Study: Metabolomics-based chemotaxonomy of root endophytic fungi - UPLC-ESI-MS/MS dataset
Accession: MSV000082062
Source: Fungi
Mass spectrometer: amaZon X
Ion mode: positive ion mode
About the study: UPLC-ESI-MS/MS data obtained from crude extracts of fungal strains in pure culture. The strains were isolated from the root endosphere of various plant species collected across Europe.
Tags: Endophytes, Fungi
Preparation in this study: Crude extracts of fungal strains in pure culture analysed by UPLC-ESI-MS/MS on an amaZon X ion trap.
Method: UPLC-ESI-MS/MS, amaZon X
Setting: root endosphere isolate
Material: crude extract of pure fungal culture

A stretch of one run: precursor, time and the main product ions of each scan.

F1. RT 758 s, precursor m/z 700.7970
(221.105 19.6) (257.099 18.0) (289.929 15.4) (300.818 14.4) (301.071 23.2) (419.039 24.2) (429.095 16.4) (515.215 18.3) (570.155 18.4) (627.375 19.4) (655.294 18.8) (663.401 28.7) (665.383 25.0) (681.515 31.4) (682.683 100.0) (683.373 61.3) (684.285 19.0) (698.504 30.0)

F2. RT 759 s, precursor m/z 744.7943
(317.006 24.6) (463.056 25.7) (489.185 34.9) (511.162 19.9) (553.219 21.5) (623.246 38.6) (626.199 25.4) (663.387 23.6) (669.263 35.9) (674.385 34.1) (689.333 20.3) (695.441 49.1) (696.352 23.7) (697.253 100.0) (698.325 24.5) (699.305 34.2) (707.231 20.5) (725.468 44.9)

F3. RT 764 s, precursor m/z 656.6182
(188.924 47.6) (221.034 17.6) (257.032 35.8) (301.051 29.1) (312.907 22.0) (344.954 18.1) (415.048 23.6) (471.092 27.4) (572.003 96.3) (573.042 100.0) (575.010 36.1) (583.293 40.8) (610.457 20.9) (619.352 33.0) (637.400 39.9) (639.075 17.7) (639.387 35.4) (640.313 23.7)

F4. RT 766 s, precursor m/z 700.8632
(257.053 11.4) (301.041 9.5) (445.152 11.7) (613.429 14.3) (626.296 9.7) (627.452 13.4) (629.250 14.1) (653.371 25.0) (654.250 22.8) (663.398 35.4) (664.255 10.7) (665.379 52.1) (666.348 17.2) (680.302 10.8) (682.610 100.0) (683.405 14.0) (683.714 16.3) (698.359 16.0)

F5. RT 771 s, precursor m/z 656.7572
(342.960 32.4) (345.074 30.2) (429.084 24.5) (469.220 39.2) (481.178 26.9) (555.169 33.4) (569.181 28.0) (571.022 33.5) (573.105 55.8) (574.047 51.6) (597.365 48.5) (600.678 27.2) (610.259 37.8) (637.468 39.3) (638.458 77.7) (639.317 100.0) (639.606 36.5) (640.211 79.5)

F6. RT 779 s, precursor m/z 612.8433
(227.044 3.5) (255.117 74.2) (256.062 6.0) (278.931 3.8) (283.148 100.0) (284.125 16.4) (311.081 7.1) (330.115 3.0) (337.015 2.7) (353.068 3.5) (358.196 3.1) (462.018 4.7) (484.398 3.4) (529.148 3.0) (539.118 3.6) (568.397 4.0) (593.268 3.1) (593.972 3.5)

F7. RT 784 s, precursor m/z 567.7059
(209.082 2.1) (253.990 2.3) (341.200 91.4) (342.174 26.5) (343.149 2.8) (359.162 9.6) (360.120 2.7) (386.136 4.4) (387.084 100.0) (388.061 43.7) (389.066 9.2) (415.003 7.5) (416.933 3.2) (435.054 3.6) (489.044 5.5) (507.139 11.5) (508.165 3.2) (509.096 4.0)

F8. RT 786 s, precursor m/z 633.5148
(205.084 9.6) (223.991 9.2) (333.053 8.3) (406.134 11.0) (434.269 9.9) (449.122 12.1) (461.178 9.6) (475.178 8.5) (573.365 20.8) (601.183 100.0) (602.289 32.9) (603.244 16.3) (613.225 16.5) (614.329 9.4) (614.648 8.2) (615.486 15.2) (616.530 18.1) (631.435 30.5)

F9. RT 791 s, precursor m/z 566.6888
(208.800 3.5) (266.840 2.9) (341.173 71.1) (342.253 5.7) (359.125 4.6) (386.102 3.0) (386.673 7.0) (387.077 100.0) (388.092 31.9) (414.954 7.1) (433.232 2.5) (449.095 3.5) (488.997 2.8) (491.067 2.6) (507.107 7.9) (509.098 6.5) (531.162 2.7) (547.227 2.6)

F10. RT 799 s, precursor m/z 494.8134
(207.147 4.4) (227.212 2.9) (242.189 4.3) (269.110 2.9) (270.208 100.0) (271.114 12.3) (271.300 4.8) (283.082 3.4) (298.053 4.8) (299.053 2.8) (315.074 5.8) (347.053 2.7) (353.198 3.0) (402.116 3.5) (449.113 7.2) (476.929 4.1) (477.218 16.0) (478.185 5.1)

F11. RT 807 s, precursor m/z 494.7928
(180.984 6.1) (237.116 7.8) (270.234 100.0) (282.959 5.4) (324.959 6.4) (341.116 8.0) (375.994 7.0) (395.177 6.2) (405.179 5.6) (447.960 7.2) (461.151 34.1) (472.515 10.2) (475.249 10.7) (477.123 50.8) (477.329 34.3) (478.201 21.3) (479.177 8.8) (492.234 14.5)

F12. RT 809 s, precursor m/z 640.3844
(255.129 4.2) (283.121 100.0) (284.118 9.0) (311.190 7.3) (377.047 4.7) (384.354 3.4) (465.299 3.0) (512.162 3.1) (528.169 3.3) (567.358 4.1) (580.329 4.0) (595.348 81.9) (596.417 25.1) (597.289 7.8) (621.388 11.7) (622.308 4.8) (622.573 3.5) (623.263 3.0)

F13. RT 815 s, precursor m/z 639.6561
(253.928 12.4) (283.163 90.4) (311.136 89.9) (331.865 12.2) (361.835 15.2) (423.137 14.1) (439.084 13.0) (483.002 11.1) (555.522 17.8) (571.439 11.8) (577.365 23.3) (595.282 100.0) (596.377 47.0) (603.358 12.6) (619.587 27.0) (620.730 25.2) (637.515 48.1) (637.640 13.7)

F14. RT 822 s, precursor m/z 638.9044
(283.121 93.9) (284.186 10.9) (311.148 100.0) (312.141 17.7) (328.155 2.5) (356.122 3.8) (381.056 2.1)

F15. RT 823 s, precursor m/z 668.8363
(271.992 3.3) (282.084 4.0) (283.143 61.2) (284.151 8.6) (303.049 3.9) (311.115 100.0) (312.165 14.7) (366.022 3.6) (425.147 2.9) (463.023 3.9) (535.115 3.1) (538.023 3.2) (630.342 3.1) (631.271 4.3) (633.288 4.8) (648.526 7.3) (649.420 5.1) (666.450 3.6)

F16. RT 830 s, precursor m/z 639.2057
(176.990 20.9) (276.086 18.2) (283.076 100.0) (311.146 82.7) (312.148 28.8) (328.960 36.6) (352.961 19.2) (377.021 18.8) (377.227 17.1) (410.161 24.9) (427.103 26.4) (449.184 17.2) (558.157 18.4) (579.308 30.5) (622.364 16.9) (636.479 31.1) (637.393 17.5) (637.599 16.7)

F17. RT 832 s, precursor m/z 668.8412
(226.967 15.6) (283.092 34.4) (305.085 11.9) (311.185 100.0) (312.202 20.6) (326.053 11.3) (398.997 12.1) (409.116 11.8) (430.041 12.1) (461.115 14.4) (507.351 19.5) (563.251 12.2) (575.209 12.2) (600.302 14.3) (631.488 13.6) (648.576 15.0) (649.501 18.5) (650.103 12.7)

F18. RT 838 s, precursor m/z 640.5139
(227.091 100.0) (228.083 9.8) (283.132 10.2) (292.045 5.8) (298.991 5.8) (311.155 13.5) (377.077 10.3) (429.186 10.8) (481.525 8.1) (499.553 8.2) (542.147 5.6) (579.522 7.0) (597.400 20.9) (605.311 7.8) (621.289 6.5) (623.384 15.3) (624.251 9.8) (638.565 9.2)

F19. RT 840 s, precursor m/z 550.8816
(188.982 6.2) (195.056 3.1) (284.952 7.9) (296.237 5.9) (298.219 100.0) (299.233 14.8) (300.209 2.5) (329.075 3.8) (339.071 15.6) (425.053 2.5) (462.241 2.7) (478.985 6.2) (479.277 5.6) (485.214 3.1) (492.322 2.5) (530.155 2.7) (535.211 3.3) (548.536 3.5)

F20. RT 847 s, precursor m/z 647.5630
(224.943 4.5) (263.043 15.1) (265.117 4.0) (367.085 5.5) (418.990 72.2) (419.953 13.5) (463.060 9.8) (487.272 4.8) (513.197 100.0) (514.209 24.8) (520.167 5.1) (559.245 6.2) (611.360 4.4) (627.312 11.6) (628.471 4.2) (629.339 9.2) (641.420 5.2) (644.510 11.9)

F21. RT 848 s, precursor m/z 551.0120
(189.053 9.2) (206.959 9.6) (226.964 8.9) (248.773 14.2) (252.999 14.1) (293.114 10.2) (296.357 15.2) (298.197 100.0) (299.183 21.5) (329.011 10.2) (394.022 8.7) (419.198 14.9) (437.136 13.4) (461.133 16.2) (462.096 9.9) (479.204 13.9) (507.221 9.1) (522.178 12.4)

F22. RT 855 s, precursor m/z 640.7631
(177.027 2.5) (220.920 2.1) (265.047 2.0) (282.960 3.1) (340.691 3.2) (341.004 3.2) (370.996 10.9) (372.033 3.6) (385.098 7.9) (447.150 2.4) (535.305 3.7) (579.334 3.5) (597.338 4.6) (622.473 3.1) (622.811 2.7) (623.379 100.0) (624.336 20.4) (638.556 3.6)

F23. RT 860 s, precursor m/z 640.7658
(311.119 11.7) (327.397 14.0) (341.147 10.2) (359.085 9.3) (384.999 14.2) (385.199 15.1) (413.106 10.5) (447.118 11.0) (535.317 9.6) (538.210 8.9) (597.359 9.2) (604.367 12.5) (620.416 10.5) (622.350 16.7) (623.347 100.0) (623.963 9.1) (624.394 42.9) (638.480 20.2)

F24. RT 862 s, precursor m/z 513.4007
(256.229 24.1) (283.072 37.1) (311.150 39.3) (326.947 100.0) (327.154 42.6) (328.044 33.1) (382.469 45.9) (383.055 25.8) (414.990 42.0) (429.885 43.1) (444.210 21.5) (457.012 39.5) (470.053 47.9) (476.240 21.3) (478.209 23.5) (493.960 35.7) (494.262 31.5) (495.237 64.5)

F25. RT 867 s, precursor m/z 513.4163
(142.870 22.0) (283.169 23.5) (311.091 20.5) (316.022 29.2) (327.007 100.0) (328.897 91.4) (333.022 20.9) (437.272 27.0) (438.397 24.6) (449.240 16.9) (466.053 17.9) (469.074 25.8) (476.960 16.7) (494.274 26.0) (494.967 25.9) (495.190 60.4) (496.272 25.3) (497.351 49.4)

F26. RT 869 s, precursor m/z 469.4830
(173.145 5.0) (174.833 4.7) (177.084 16.2) (239.116 9.8) (283.042 60.4) (284.054 7.6) (284.772 13.5) (310.865 33.2) (311.111 8.5) (334.834 7.7) (375.084 17.7) (405.147 6.2) (417.216 33.5) (423.265 17.2) (423.972 46.6) (450.998 100.0) (452.084 12.7) (452.199 4.9)

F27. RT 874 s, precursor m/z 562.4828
(261.114 18.6) (293.090 20.0) (401.304 20.2) (447.368 19.9) (475.032 100.0) (476.094 54.7) (481.152 22.5) (493.104 33.3) (493.359 59.6) (500.116 31.0) (507.147 34.1) (514.773 39.2) (516.916 83.1) (517.248 26.6) (517.500 52.7) (517.721 31.3) (519.147 35.6) (519.866 21.4)

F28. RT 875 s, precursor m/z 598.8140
(308.994 50.7) (313.048 16.2) (329.022 22.2) (343.090 36.7) (405.108 21.9) (414.085 16.6) (478.491 17.1) (518.085 16.1) (520.273 17.1) (531.272 17.2) (538.215 23.1) (578.476 25.0) (578.962 40.6) (579.445 100.0) (580.219 26.7) (581.303 52.1) (582.372 21.3) (583.259 23.7)

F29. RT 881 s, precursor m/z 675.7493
(284.980 10.8) (336.011 7.8) (388.925 100.0) (389.986 20.3) (401.078 7.6) (418.982 88.0) (483.273 8.8) (523.262 17.0) (541.203 84.4) (542.158 31.2) (542.305 8.4) (563.169 7.3) (639.491 7.0) (646.188 9.8) (655.444 10.1) (656.336 6.5) (657.363 45.2) (658.352 19.7)

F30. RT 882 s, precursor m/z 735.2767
(385.116 20.6) (386.105 4.9) (501.241 74.2) (502.194 17.0) (503.262 8.3) (515.159 2.7) (516.219 3.5) (518.275 3.5) (518.720 4.4) (519.231 65.9) (520.228 21.5) (533.115 6.0) (652.856 12.1) (653.319 100.0) (654.339 43.9) (655.384 7.7) (731.602 3.1) (733.445 2.7)
